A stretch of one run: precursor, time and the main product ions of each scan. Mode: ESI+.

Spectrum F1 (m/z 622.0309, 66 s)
249.0673: 8%
286.9894: 9%
293.1667: 10%
308.0398: 13%
319.0329: 9%
344.9005: 9%
370.0509: 8%
376.0264: 7%
377.0871: 9%
427.0961: 8%
428.9183: 10%
431.9405: 8%
435.0236: 12%
455.9908: 10%
464.8642: 8%
473.0108: 6%
477.9969: 10%
507.9981: 10%
528.9992: 10%
540.0055: 25%
587.3953: 10%
622.0291: 100%

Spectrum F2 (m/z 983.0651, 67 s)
269.1144: 15%
291.0883: 11%
459.1231: 9%
521.0371: 11%
525.5192: 10%
604.5410: 15%
650.4913: 14%
660.1754: 9%
661.0773: 17%
689.1241: 8%
715.9978: 13%
717.5468: 11%
805.1388: 8%
860.3773: 11%
872.3177: 10%
881.9589: 12%
922.0060: 100%
922.1404: 9%
923.0364: 21%
926.9124: 13%
943.9722: 11%
975.1511: 8%

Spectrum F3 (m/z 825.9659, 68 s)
247.0634: 10%
277.1077: 9%
324.0509: 7%
328.1445: 11%
346.9823: 7%
350.0494: 9%
495.1251: 7%
536.9965: 7%
557.9689: 7%
581.5401: 9%
612.5916: 8%
624.0385: 7%
637.0704: 9%
654.0339: 7%
664.0591: 7%
679.8882: 8%
703.1594: 8%
752.9370: 7%
756.0514: 8%
822.0224: 10%
823.0386: 18%
825.9676: 100%

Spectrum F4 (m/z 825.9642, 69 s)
243.1180: 10%
263.0566: 20%
273.1355: 10%
287.0680: 10%
290.0251: 10%
323.0073: 13%
365.1565: 13%
478.1665: 13%
496.1057: 10%
505.5110: 14%
528.5590: 18%
598.0378: 14%
636.7317: 13%
637.0597: 13%
642.0380: 10%
643.0007: 12%
682.9519: 11%
718.0850: 15%
728.1087: 11%
744.9954: 9%
823.0319: 13%
825.9652: 100%

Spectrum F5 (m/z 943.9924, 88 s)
368.9630: 12%
383.1677: 12%
405.9319: 11%
424.4710: 19%
459.0907: 11%
477.0442: 11%
493.1404: 11%
503.2305: 10%
583.9321: 10%
603.5176: 10%
612.5158: 12%
614.0524: 12%
643.5268: 16%
655.9644: 10%
673.9529: 11%
684.8560: 15%
743.5867: 11%
745.0218: 10%
903.0022: 11%
922.0025: 16%
940.0027: 13%
943.9870: 100%

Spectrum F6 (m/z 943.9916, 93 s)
179.9841: 7%
251.0129: 7%
339.2549: 9%
341.1622: 6%
425.1491: 6%
460.4852: 10%
477.1955: 5%
480.4786: 10%
480.9851: 10%
486.1130: 5%
489.0718: 7%
579.0849: 6%
594.9980: 12%
675.4703: 11%
688.0849: 5%
692.0417: 12%
773.1281: 6%
806.1749: 6%
828.0538: 6%
880.4849: 12%
905.0576: 8%
943.9851: 100%

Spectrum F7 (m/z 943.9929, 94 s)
362.8433: 7%
376.1751: 9%
378.1849: 10%
453.0158: 9%
505.9380: 8%
510.2500: 8%
571.9625: 6%
589.4728: 6%
594.9071: 9%
615.5209: 11%
623.0905: 6%
634.6235: 7%
677.9760: 11%
687.9669: 13%
700.0412: 7%
747.1722: 8%
785.0573: 6%
786.9078: 8%
816.1240: 6%
902.0359: 6%
917.0210: 7%
943.9850: 100%

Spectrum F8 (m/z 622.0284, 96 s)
236.0875: 10%
240.0172: 8%
255.1013: 7%
262.1025: 12%
287.0461: 8%
287.8255: 8%
337.0900: 11%
339.9763: 13%
412.1077: 9%
414.5076: 9%
416.0856: 9%
419.4415: 11%
427.9956: 9%
466.9339: 7%
472.1276: 9%
485.0082: 7%
485.1773: 8%
525.1425: 8%
540.0865: 10%
560.0164: 7%
614.8541: 7%
622.0314: 100%

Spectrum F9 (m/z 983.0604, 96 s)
444.9575: 14%
462.4723: 14%
508.9465: 13%
526.1317: 18%
536.2366: 11%
561.1696: 12%
621.9009: 9%
650.4549: 14%
670.0692: 10%
722.8380: 12%
754.9657: 8%
780.2976: 11%
790.0944: 9%
792.6671: 10%
801.2335: 13%
808.9962: 12%
912.7040: 9%
922.0159: 100%
923.0162: 12%
931.1932: 13%
944.0084: 11%
973.8851: 13%

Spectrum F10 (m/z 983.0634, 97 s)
197.1131: 10%
309.0880: 13%
364.4407: 8%
389.0429: 11%
405.1619: 9%
416.0974: 9%
440.0604: 11%
580.9718: 11%
654.3145: 13%
656.0600: 8%
662.1143: 11%
686.8933: 9%
706.9264: 7%
716.9250: 8%
731.9673: 7%
859.1572: 7%
879.1241: 9%
922.0042: 100%
922.1121: 8%
922.1453: 9%
923.0381: 18%
944.0013: 19%

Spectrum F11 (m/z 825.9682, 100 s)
423.0894: 18%
427.5026: 16%
455.5508: 21%
468.1729: 15%
502.9583: 25%
509.0812: 14%
538.9131: 12%
552.5162: 14%
556.0383: 15%
573.1520: 15%
574.3859: 13%
593.8815: 16%
596.9746: 14%
619.1163: 22%
637.1267: 12%
644.1379: 17%
676.1358: 13%
694.8702: 17%
823.0179: 22%
823.0793: 17%
824.0482: 16%
825.9674: 100%

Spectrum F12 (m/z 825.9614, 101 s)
221.0791: 8%
286.9038: 7%
300.0059: 10%
303.1377: 8%
378.0518: 9%
389.0095: 11%
400.0236: 7%
441.1007: 10%
481.0650: 9%
512.0613: 9%
516.8559: 10%
524.5369: 11%
526.9829: 10%
533.9741: 9%
641.4858: 9%
654.0981: 9%
661.1480: 7%
677.9920: 7%
696.9703: 9%
790.0026: 7%
822.0009: 9%
825.9634: 100%

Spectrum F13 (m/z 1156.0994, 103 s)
233.0720: 11%
343.1262: 15%
553.1151: 8%
702.0379: 18%
735.3817: 12%
737.9760: 12%
772.7810: 9%
804.8381: 9%
835.9874: 8%
844.2251: 12%
845.9682: 10%
898.9685: 16%
904.9093: 11%
935.1627: 9%
943.9980: 100%
944.9860: 28%
946.0004: 15%
989.1422: 11%
1001.6577: 12%
1019.5673: 14%
1081.0582: 10%
1100.0331: 15%

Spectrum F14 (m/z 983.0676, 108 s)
477.3258: 25%
552.7227: 13%
586.6559: 12%
588.5442: 12%
617.5690: 15%
654.7800: 14%
671.9831: 15%
674.9518: 16%
689.9298: 11%
705.0187: 13%
717.1124: 14%
718.0517: 21%
746.7744: 11%
761.6078: 11%
785.1146: 15%
795.0781: 11%
829.7090: 16%
873.9785: 14%
893.1934: 11%
922.0220: 100%
922.1166: 10%
922.9984: 18%

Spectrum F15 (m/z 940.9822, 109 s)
208.8158: 54%
322.8970: 55%
431.8654: 64%
434.0817: 96%
480.9852: 100%
481.4882: 82%
491.0562: 82%
503.0155: 57%
507.5081: 55%
555.9141: 87%
612.4969: 95%
616.8075: 53%
618.9888: 71%
652.0425: 60%
656.0001: 55%
675.4276: 61%
726.5931: 55%
729.3528: 62%
732.0319: 66%
736.8503: 81%
773.1855: 57%
805.9489: 53%

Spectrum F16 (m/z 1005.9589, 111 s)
259.0552: 17%
296.0815: 12%
360.0706: 16%
387.8510: 13%
403.4804: 11%
491.0136: 13%
518.9852: 13%
568.0128: 14%
576.1642: 18%
637.1068: 12%
645.1180: 15%
653.1113: 14%
692.8752: 16%
706.7866: 21%
714.5125: 15%
735.3635: 20%
862.8274: 13%
901.2042: 13%
924.6926: 12%
944.0076: 89%
944.9888: 17%
1005.9694: 100%

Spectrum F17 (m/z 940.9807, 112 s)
282.9022: 75%
358.0677: 68%
369.9621: 95%
370.9771: 83%
402.0938: 43%
406.0563: 75%
516.1072: 48%
563.1359: 55%
563.4484: 38%
606.2303: 63%
614.4404: 80%
624.8101: 48%
641.0536: 41%
667.0279: 48%
689.9760: 52%
697.8481: 46%
723.1599: 100%
739.9922: 56%
754.9753: 60%
814.9475: 40%
870.7855: 80%
906.1840: 52%

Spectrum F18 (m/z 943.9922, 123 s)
355.9459: 9%
385.0886: 8%
397.4799: 8%
402.9288: 9%
408.0374: 6%
424.4716: 7%
434.9647: 7%
480.4890: 16%
551.0542: 7%
615.9719: 8%
625.0368: 9%
632.0029: 8%
658.5115: 8%
665.1386: 10%
691.1396: 7%
693.1014: 7%
716.0438: 8%
744.5408: 6%
745.9477: 8%
750.9594: 6%
751.2191: 7%
943.9858: 100%

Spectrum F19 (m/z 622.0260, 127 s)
219.1123: 10%
357.2288: 11%
375.9801: 12%
381.9813: 13%
385.0480: 9%
391.9949: 9%
398.8802: 12%
408.9291: 9%
409.0737: 8%
413.2912: 8%
423.0417: 9%
424.0846: 14%
457.0625: 8%
458.2130: 9%
461.0758: 9%
479.1284: 10%
487.0894: 9%
539.9937: 17%
540.0746: 8%
548.0625: 11%
562.0419: 9%
622.0297: 100%

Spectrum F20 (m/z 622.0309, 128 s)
203.9828: 7%
282.1380: 4%
291.0685: 8%
341.0610: 4%
348.1834: 4%
363.0313: 7%
365.0818: 5%
366.1101: 5%
369.0350: 5%
393.9604: 5%
403.9901: 7%
414.2782: 5%
418.1278: 5%
431.0538: 5%
447.1763: 4%
449.0362: 7%
469.0547: 8%
489.8797: 5%
527.1389: 6%
540.0003: 14%
540.1194: 5%
622.0287: 100%

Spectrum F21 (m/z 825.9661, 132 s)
196.0990: 13%
281.1438: 16%
326.9681: 22%
346.1657: 16%
347.0094: 17%
397.0736: 10%
446.9859: 12%
447.4957: 11%
488.0789: 23%
492.0594: 13%
521.5350: 14%
532.9836: 10%
543.0933: 12%
581.0025: 14%
586.9564: 15%
615.1833: 12%
619.0186: 14%
650.1309: 15%
709.1438: 10%
784.2564: 14%
822.0034: 15%
825.9661: 100%

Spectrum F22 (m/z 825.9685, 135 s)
253.1080: 12%
326.0990: 11%
341.1482: 11%
365.1180: 11%
369.2456: 12%
400.1070: 12%
436.1180: 11%
453.2116: 12%
467.1112: 13%
493.0278: 17%
526.4623: 11%
545.2599: 11%
559.0859: 11%
579.9147: 12%
597.6227: 12%
646.1239: 12%
693.9354: 15%
701.4884: 12%
722.1506: 15%
737.0747: 11%
750.9172: 11%
825.9769: 100%

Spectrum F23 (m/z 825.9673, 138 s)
251.1161: 13%
275.1662: 9%
279.0838: 11%
464.9476: 9%
483.9612: 10%
492.5836: 14%
546.0428: 12%
563.9802: 10%
571.1340: 10%
579.0846: 13%
582.9417: 8%
585.5318: 9%
588.5477: 23%
591.6329: 13%
602.2316: 8%
612.0237: 9%
616.7260: 13%
624.1732: 9%
711.7183: 9%
791.1105: 14%
808.2761: 8%
825.9645: 100%

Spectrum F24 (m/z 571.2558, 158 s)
211.0898: 10%
261.1022: 10%
272.0579: 9%
275.1636: 12%
281.0849: 12%
291.0833: 10%
291.1197: 13%
291.1521: 10%
293.1010: 13%
293.1729: 32%
295.1165: 20%
295.1862: 10%
301.0720: 100%
302.0724: 18%
312.0515: 10%
320.0770: 9%
338.1050: 9%
403.0370: 11%
428.1148: 12%
432.1807: 10%
436.2151: 10%
493.1252: 9%

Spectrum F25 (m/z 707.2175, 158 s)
203.0484: 28%
227.0831: 11%
234.1330: 14%
248.1553: 13%
302.1313: 12%
336.3094: 15%
340.0677: 15%
354.8871: 13%
369.0744: 11%
369.1110: 100%
370.1204: 12%
371.1746: 11%
374.1726: 11%
416.1364: 12%
429.1376: 81%
429.2148: 12%
430.1408: 13%
489.1078: 12%
497.1708: 11%
573.2181: 11%
704.2662: 10%
705.3427: 10%

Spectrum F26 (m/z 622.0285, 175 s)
183.0601: 16%
214.1268: 24%
224.0752: 15%
233.0847: 15%
239.1046: 14%
268.1129: 15%
293.1646: 13%
295.1147: 15%
307.1128: 30%
309.1723: 14%
351.1458: 17%
363.1844: 13%
366.2123: 14%
367.1725: 13%
383.1191: 22%
408.0334: 13%
409.1613: 14%
456.9263: 13%
473.1118: 13%
528.0988: 15%
540.0065: 23%
622.0329: 100%

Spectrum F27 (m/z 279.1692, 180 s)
172.0356: 5%
175.0723: 5%
184.1309: 6%
193.1221: 7%
200.0815: 6%
204.0046: 14%
205.1018: 5%
214.1159: 4%
216.1038: 4%
217.0553: 6%
219.0301: 24%
234.0444: 5%
234.0948: 7%
235.0200: 9%
247.0655: 5%
251.1193: 5%
259.1184: 10%
262.1058: 6%
262.2150: 4%
263.0174: 100%
264.0208: 5%
266.0094: 13%

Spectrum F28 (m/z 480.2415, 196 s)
171.0863: 14%
177.1278: 12%
196.1484: 11%
201.1393: 13%
213.1491: 67%
223.0658: 11%
223.1049: 10%
224.0726: 13%
236.0919: 11%
254.1017: 11%
286.1148: 14%
300.1340: 14%
302.8267: 16%
304.1262: 11%
316.1786: 22%
325.1145: 11%
344.1674: 13%
348.2009: 100%
369.2822: 12%
375.2081: 11%
448.2124: 10%
463.1144: 11%

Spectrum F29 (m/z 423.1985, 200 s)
170.0710: 21%
185.1439: 24%
188.0773: 22%
189.1014: 26%
195.1116: 24%
244.1282: 23%
257.1150: 23%
262.1317: 19%
281.0171: 21%
284.1114: 27%
294.0107: 23%
306.1174: 26%
311.1675: 28%
319.1858: 22%
330.0803: 22%
351.0670: 24%
361.0904: 21%
362.1436: 20%
362.1890: 25%
410.1504: 20%
421.1806: 22%
423.1984: 100%

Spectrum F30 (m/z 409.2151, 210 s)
171.1176: 55%
174.1288: 62%
196.1203: 73%
206.0572: 59%
211.1155: 53%
224.0288: 54%
230.1903: 65%
231.1344: 62%
237.1749: 54%
239.0719: 55%
253.1594: 56%
264.9382: 66%
313.1398: 55%
323.1261: 61%
336.2189: 65%
353.1765: 59%
367.0778: 59%
373.2119: 53%
391.2097: 85%
393.2203: 78%
407.1677: 100%
407.2029: 96%

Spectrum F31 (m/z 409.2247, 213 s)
175.0689: 19%
207.1106: 22%
230.1236: 19%
231.1351: 22%
233.1182: 17%
253.0310: 16%
255.1713: 16%
268.1406: 21%
270.1496: 16%
273.1037: 17%
285.1201: 20%
297.0961: 18%
315.1713: 17%
318.1742: 16%
326.1366: 19%
329.0998: 21%
371.1923: 24%
391.2112: 18%
392.2036: 19%
407.1628: 26%
407.2113: 29%
409.2229: 100%

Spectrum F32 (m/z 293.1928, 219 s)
184.1240: 13%
194.0900: 15%
195.0787: 17%
195.1205: 13%
203.1469: 11%
211.0984: 18%
212.0981: 18%
213.0946: 14%
218.0775: 13%
227.1385: 18%
230.1077: 100%
231.1107: 15%
235.0560: 37%
237.1828: 18%
245.1574: 16%
248.1127: 82%
251.1322: 13%
251.9584: 13%
257.1191: 33%
259.0304: 15%
275.1253: 23%
277.1194: 12%

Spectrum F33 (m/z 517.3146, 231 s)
219.1044: 8%
220.1449: 8%
229.1608: 10%
253.1620: 7%
289.1917: 7%
295.1656: 7%
300.1677: 7%
335.2003: 9%
341.2134: 6%
351.1047: 10%
368.1606: 7%
377.1369: 9%
391.2413: 7%
397.1518: 7%
409.2553: 9%
455.3015: 9%
471.2530: 7%
475.2777: 7%
497.2882: 7%
499.3097: 18%
515.2583: 8%
517.3175: 100%

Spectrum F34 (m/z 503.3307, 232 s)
193.0764: 59%
208.1239: 90%
209.1324: 59%
224.1154: 83%
227.1453: 57%
233.1223: 72%
233.2535: 65%
239.1495: 62%
253.1541: 66%
255.1415: 90%
272.1394: 92%
277.0784: 72%
277.1413: 82%
283.1726: 100%
286.1610: 59%
293.1475: 77%
311.1584: 62%
333.0879: 71%
407.2547: 65%
429.2100: 74%
455.2878: 75%
485.3192: 82%

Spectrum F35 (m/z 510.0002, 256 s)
209.1345: 46%
243.1294: 49%
265.1550: 71%
283.1748: 62%
307.1168: 46%
307.1485: 56%
324.2082: 49%
327.1513: 53%
339.0707: 46%
361.0166: 47%
361.1439: 49%
377.4674: 57%
385.1772: 49%
395.4800: 73%
410.1989: 47%
439.3170: 59%
442.4838: 79%
453.3046: 100%
471.3389: 56%
507.2479: 93%
508.2763: 87%
508.3311: 64%

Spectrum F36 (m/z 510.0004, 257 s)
173.0986: 54%
185.1582: 42%
187.1131: 62%
238.1185: 47%
243.1306: 49%
245.1246: 45%
279.1699: 43%
287.1395: 44%
292.1708: 62%
300.2020: 48%
313.1109: 45%
345.1046: 100%
395.2505: 59%
415.2477: 54%
453.3478: 57%
459.3586: 43%
477.2310: 56%
495.2840: 45%
507.2556: 66%
507.2952: 87%
508.2323: 74%
508.2959: 49%

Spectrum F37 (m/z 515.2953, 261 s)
187.1418: 27%
191.1416: 25%
213.1004: 22%
223.1484: 20%
242.1708: 20%
255.1700: 33%
259.1230: 26%
261.1416: 22%
263.0582: 22%
273.1615: 22%
273.2268: 20%
283.2495: 20%
301.1794: 33%
303.1440: 21%
403.2671: 25%
415.2184: 20%
445.2573: 20%
453.2871: 33%
481.3015: 29%
497.2973: 37%
513.3152: 100%
515.2891: 27%

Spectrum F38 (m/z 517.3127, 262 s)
173.1297: 61%
177.0894: 27%
184.1238: 40%
185.1317: 62%
200.1492: 29%
201.0906: 27%
213.1342: 27%
247.1393: 36%
259.1649: 32%
275.1751: 29%
277.1572: 28%
315.2089: 29%
343.2708: 41%
365.1644: 36%
445.2834: 29%
453.3388: 27%
481.2898: 40%
483.3073: 49%
500.3058: 29%
501.3228: 31%
515.3212: 45%
517.3176: 100%

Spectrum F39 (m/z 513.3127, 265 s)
181.0912: 10%
203.1492: 7%
205.1256: 7%
209.1133: 7%
211.1325: 7%
235.1686: 9%
242.1388: 7%
243.1409: 8%
280.0994: 7%
281.1548: 7%
388.6830: 7%
403.1313: 7%
418.0873: 8%
443.2410: 11%
453.2568: 18%
467.2828: 9%
469.2880: 13%
473.3032: 8%
504.3040: 7%
510.3029: 12%
511.2994: 26%
513.3118: 100%

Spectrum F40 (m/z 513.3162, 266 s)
189.1729: 20%
207.1355: 19%
210.0993: 19%
225.1303: 17%
231.1380: 25%
237.1602: 18%
245.0693: 17%
255.1388: 17%
267.1669: 19%
359.1579: 20%
371.1182: 18%
403.2356: 20%
430.2359: 17%
433.4902: 19%
451.2846: 37%
453.2603: 25%
454.2479: 17%
497.2828: 24%
498.2796: 24%
499.3043: 22%
511.2732: 41%
513.3138: 100%

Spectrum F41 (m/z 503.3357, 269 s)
173.1337: 43%
213.1643: 29%
217.1558: 48%
285.1859: 30%
289.1887: 28%
297.1823: 32%
403.3095: 27%
427.2874: 37%
431.2929: 33%
439.2794: 36%
439.3210: 42%
443.2476: 27%
451.2888: 32%
457.2973: 95%
458.3217: 46%
467.3106: 68%
483.3168: 37%
485.3204: 29%
486.3217: 37%
500.3027: 28%
501.3185: 100%
503.3283: 73%

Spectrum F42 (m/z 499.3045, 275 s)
173.0937: 32%
185.0970: 32%
203.1381: 33%
208.0634: 34%
213.1603: 36%
227.1437: 29%
261.1437: 34%
269.1890: 38%
277.1862: 32%
315.1767: 32%
397.2512: 29%
423.2841: 28%
435.2880: 59%
447.2910: 29%
453.2970: 31%
455.2793: 34%
465.3029: 90%
483.3057: 100%
484.3132: 29%
497.2711: 36%
497.3330: 30%
499.3110: 53%

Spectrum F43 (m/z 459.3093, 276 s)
173.0993: 20%
188.1103: 27%
189.0903: 18%
217.1136: 22%
225.1247: 19%
242.1279: 17%
273.1847: 24%
287.1064: 17%
291.1886: 31%
293.1940: 26%
299.1594: 18%
309.1881: 25%
329.2224: 19%
345.2491: 19%
364.2600: 20%
380.2672: 21%
409.2974: 17%
413.3080: 100%
414.3143: 51%
422.3079: 25%
441.2527: 37%
459.3051: 76%

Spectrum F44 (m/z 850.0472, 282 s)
195.1377: 6%
353.2250: 5%
354.2289: 7%
369.1895: 4%
387.2036: 5%
429.2314: 4%
481.2477: 4%
495.2650: 4%
499.3126: 5%
516.3337: 4%
519.3143: 4%
524.3048: 4%
534.2411: 4%
542.1703: 4%
566.2595: 4%
576.2656: 4%
608.0836: 4%
688.4102: 5%
808.0007: 100%
809.0068: 21%
810.0490: 4%
834.8747: 6%

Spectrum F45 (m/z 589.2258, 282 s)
183.0492: 8%
215.0184: 9%
216.0740: 64%
217.0819: 26%
241.1605: 8%
242.0944: 8%
251.1116: 9%
252.0912: 8%
281.1559: 9%
293.1421: 10%
311.1231: 8%
321.1688: 9%
337.1406: 8%
379.1727: 10%
395.1323: 31%
402.1627: 8%
471.2552: 10%
481.2644: 8%
503.6909: 8%
505.2382: 7%
525.2084: 9%
589.2305: 100%

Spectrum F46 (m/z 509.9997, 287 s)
203.0684: 71%
217.1199: 77%
223.1036: 59%
233.1490: 58%
251.1202: 56%
253.2614: 76%
257.1378: 72%
283.2042: 71%
317.2735: 100%
321.9668: 77%
343.2296: 60%
345.0115: 58%
395.4748: 58%
407.1835: 55%
441.2200: 68%
449.2938: 69%
451.4965: 55%
454.2651: 66%
455.3259: 59%
472.3399: 89%
490.2764: 81%
495.2681: 70%

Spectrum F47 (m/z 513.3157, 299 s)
203.1411: 23%
203.1750: 17%
212.1234: 22%
237.1226: 18%
237.1921: 17%
255.1779: 23%
257.1566: 21%
262.1570: 17%
263.2098: 17%
273.1507: 26%
323.1394: 18%
328.0000: 17%
329.2064: 17%
365.1911: 20%
391.2765: 21%
393.1260: 17%
401.1936: 19%
455.3057: 23%
479.2796: 19%
511.2993: 24%
511.3378: 20%
513.3179: 100%

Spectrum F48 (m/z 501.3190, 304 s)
203.1403: 31%
209.1150: 23%
219.1164: 22%
225.1601: 27%
231.1373: 53%
235.1348: 23%
251.1421: 22%
285.1790: 32%
303.1982: 22%
345.2118: 25%
409.1130: 25%
409.2788: 28%
424.2775: 27%
437.3055: 33%
445.2649: 32%
465.2973: 27%
467.2341: 27%
467.3162: 23%
481.2943: 50%
498.3181: 25%
499.2892: 100%
501.3152: 55%

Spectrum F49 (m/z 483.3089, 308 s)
187.1469: 9%
203.1510: 7%
216.1466: 11%
219.1374: 7%
221.1627: 8%
225.1711: 7%
231.1315: 8%
241.0046: 7%
246.8620: 7%
247.1767: 9%
255.1723: 9%
319.1887: 100%
320.2162: 10%
336.1804: 9%
339.2216: 7%
357.2412: 10%
373.3612: 8%
380.7736: 9%
416.7347: 7%
448.2867: 8%
481.2339: 8%
483.3080: 21%

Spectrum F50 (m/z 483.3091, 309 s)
189.0918: 14%
196.1292: 16%
199.1034: 29%
205.1601: 29%
223.1603: 23%
231.1406: 17%
251.1114: 16%
255.1778: 30%
257.1855: 15%
265.1576: 18%
273.1456: 15%
293.1813: 17%
319.1865: 100%
339.2303: 19%
361.4221: 14%
366.2075: 14%
421.2946: 16%
431.2867: 15%
447.2847: 18%
450.3084: 15%
481.2475: 14%
481.2888: 18%

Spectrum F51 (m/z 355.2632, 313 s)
173.0954: 6%
173.1336: 9%
175.1082: 19%
201.1616: 43%
211.1475: 10%
212.1545: 9%
213.1629: 12%
227.1386: 6%
227.1803: 7%
229.1607: 19%
230.1634: 7%
237.1653: 16%
239.1752: 6%
245.1550: 7%
257.1891: 7%
277.1952: 12%
281.1875: 6%
295.2067: 16%
319.2437: 39%
337.2536: 89%
338.2581: 15%
355.2660: 100%

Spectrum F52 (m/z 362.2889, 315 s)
182.9934: 7%
196.9379: 7%
200.1542: 13%
216.1763: 7%
225.1575: 6%
227.0753: 6%
227.1415: 7%
227.1776: 13%
245.0608: 6%
245.1150: 7%
255.2115: 100%
256.2136: 45%
258.1021: 6%
263.1884: 7%
265.1245: 7%
277.2141: 8%
283.2028: 15%
301.2206: 11%
302.2210: 9%
303.2304: 7%
342.2104: 7%
345.2077: 9%

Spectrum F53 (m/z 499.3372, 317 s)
173.1316: 5%
187.1452: 9%
199.1117: 7%
203.1484: 6%
205.1911: 7%
219.1393: 8%
247.1125: 6%
277.1447: 7%
279.1430: 6%
335.1970: 7%
347.1237: 5%
405.2752: 7%
407.2947: 6%
435.2383: 5%
435.2975: 5%
437.2771: 5%
437.3020: 6%
443.1015: 7%
447.2795: 5%
453.2981: 7%
481.2934: 16%
499.3346: 100%

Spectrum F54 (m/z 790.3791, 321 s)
186.1028: 2%
245.0802: 2%
249.1131: 6%
263.0939: 2%
267.1219: 43%
268.1245: 5%
269.1236: 2%
281.1017: 3%
387.1797: 100%
388.1821: 16%
389.1820: 5%
397.1290: 1%
404.2059: 3%
405.2180: 4%
409.1616: 49%
410.1606: 4%
412.3219: 2%
418.6978: 2%
427.1780: 1%
584.2183: 2%
736.7241: 2%
755.2657: 2%

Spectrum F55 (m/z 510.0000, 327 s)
196.0597: 53%
237.1698: 64%
245.0492: 50%
257.1247: 49%
260.9830: 56%
262.1688: 56%
263.0652: 66%
299.2241: 62%
344.0235: 51%
355.1743: 47%
367.9685: 56%
368.9687: 84%
380.2696: 47%
430.2944: 48%
443.2746: 48%
451.4886: 50%
452.7163: 53%
454.3111: 56%
469.1506: 54%
473.2878: 55%
507.3115: 100%
508.2621: 71%

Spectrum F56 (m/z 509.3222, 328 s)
201.0907: 18%
206.0971: 17%
211.1502: 14%
241.0431: 17%
250.1255: 14%
254.1348: 16%
258.0406: 18%
270.1683: 21%
283.0540: 14%
291.2076: 15%
298.1929: 17%
351.2540: 20%
371.1487: 14%
378.2132: 14%
389.1805: 14%
396.1018: 16%
417.2508: 14%
423.0603: 16%
433.4789: 16%
485.9107: 15%
489.2746: 14%
509.3198: 100%

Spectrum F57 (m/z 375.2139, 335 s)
181.0956: 3%
204.0849: 4%
239.1457: 4%
253.1964: 4%
253.2227: 4%
254.2150: 5%
266.2538: 5%
272.2361: 5%
291.1553: 3%
298.2099: 6%
315.1068: 3%
316.2231: 17%
317.0714: 4%
317.2263: 7%
322.7670: 4%
334.2361: 4%
339.2184: 4%
357.2025: 86%
358.2066: 9%
359.2069: 4%
360.3268: 5%
375.2098: 100%

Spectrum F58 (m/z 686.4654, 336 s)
181.1199: 6%
187.1158: 9%
195.1010: 12%
201.1628: 65%
202.1665: 7%
253.1101: 7%
253.1944: 17%
271.2021: 100%
272.2127: 8%
305.0909: 6%
317.2148: 25%
334.2389: 10%
349.2035: 6%
351.2125: 20%
352.2439: 9%
355.2441: 9%
361.6771: 6%
369.1938: 7%
372.0536: 7%
375.2170: 28%
420.1033: 6%
565.2559: 7%

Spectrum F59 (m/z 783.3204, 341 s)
181.0813: 2%
195.1075: 6%
196.1057: 4%
213.1595: 3%
217.0824: 4%
338.2396: 3%
367.1018: 3%
379.1343: 6%
395.1339: 5%
427.1816: 4%
428.1775: 3%
439.3184: 3%
485.3265: 4%
509.2502: 3%
589.2225: 12%
590.2243: 3%
621.2677: 22%
622.2838: 3%
623.5745: 3%
754.3118: 4%
781.3201: 4%
783.3214: 100%

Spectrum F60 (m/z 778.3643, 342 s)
180.0766: 8%
184.0847: 4%
193.0860: 35%
194.0924: 8%
195.1014: 100%
196.1040: 16%
222.1195: 5%
279.1812: 5%
352.2866: 5%
379.2044: 5%
380.1184: 5%
395.1306: 7%
407.3191: 5%
450.1638: 4%
499.2551: 5%
502.3115: 4%
551.0352: 5%
582.9525: 4%
601.2592: 6%
613.6952: 6%
621.2654: 6%
693.9958: 7%

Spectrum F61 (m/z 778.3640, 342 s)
185.1184: 6%
192.1039: 8%
193.0844: 32%
195.1016: 100%
195.1402: 6%
196.1035: 15%
227.1118: 7%
279.1708: 6%
280.1781: 6%
376.1709: 6%
387.1851: 5%
429.2164: 10%
433.1950: 9%
446.3180: 5%
577.2181: 6%
596.8281: 5%
602.3982: 5%
621.2705: 6%
656.9460: 5%
693.9907: 11%
694.9822: 5%
721.2909: 9%

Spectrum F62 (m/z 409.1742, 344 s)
173.1265: 4%
176.1519: 3%
183.0637: 4%
185.1303: 4%
199.1173: 4%
226.1726: 4%
238.1809: 4%
253.2009: 5%
255.1694: 4%
257.1043: 4%
265.1887: 3%
274.1023: 4%
283.1082: 3%
285.1015: 3%
297.1814: 4%
301.1062: 5%
305.2061: 6%
311.1601: 4%
324.0814: 7%
324.2150: 4%
364.1530: 5%
409.1754: 100%

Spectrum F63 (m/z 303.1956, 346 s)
174.0900: 14%
187.1062: 11%
197.1323: 20%
199.1160: 16%
201.1298: 11%
207.1278: 12%
213.1637: 19%
214.9248: 14%
220.1245: 17%
225.1693: 12%
237.1618: 13%
239.1810: 10%
240.1815: 18%
242.1599: 23%
257.1911: 100%
258.1913: 41%
259.2014: 13%
267.1712: 13%
284.1507: 11%
286.1872: 11%
288.0691: 13%
303.1920: 55%

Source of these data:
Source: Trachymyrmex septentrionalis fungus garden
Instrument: maXis
Study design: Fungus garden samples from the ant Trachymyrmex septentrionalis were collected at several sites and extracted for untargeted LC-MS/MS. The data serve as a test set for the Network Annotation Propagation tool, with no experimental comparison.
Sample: method: C18 reversed phase, ESI, maXis Q-TOF; material: fungus garden; extract: dichloromethane/methanol
Dataset: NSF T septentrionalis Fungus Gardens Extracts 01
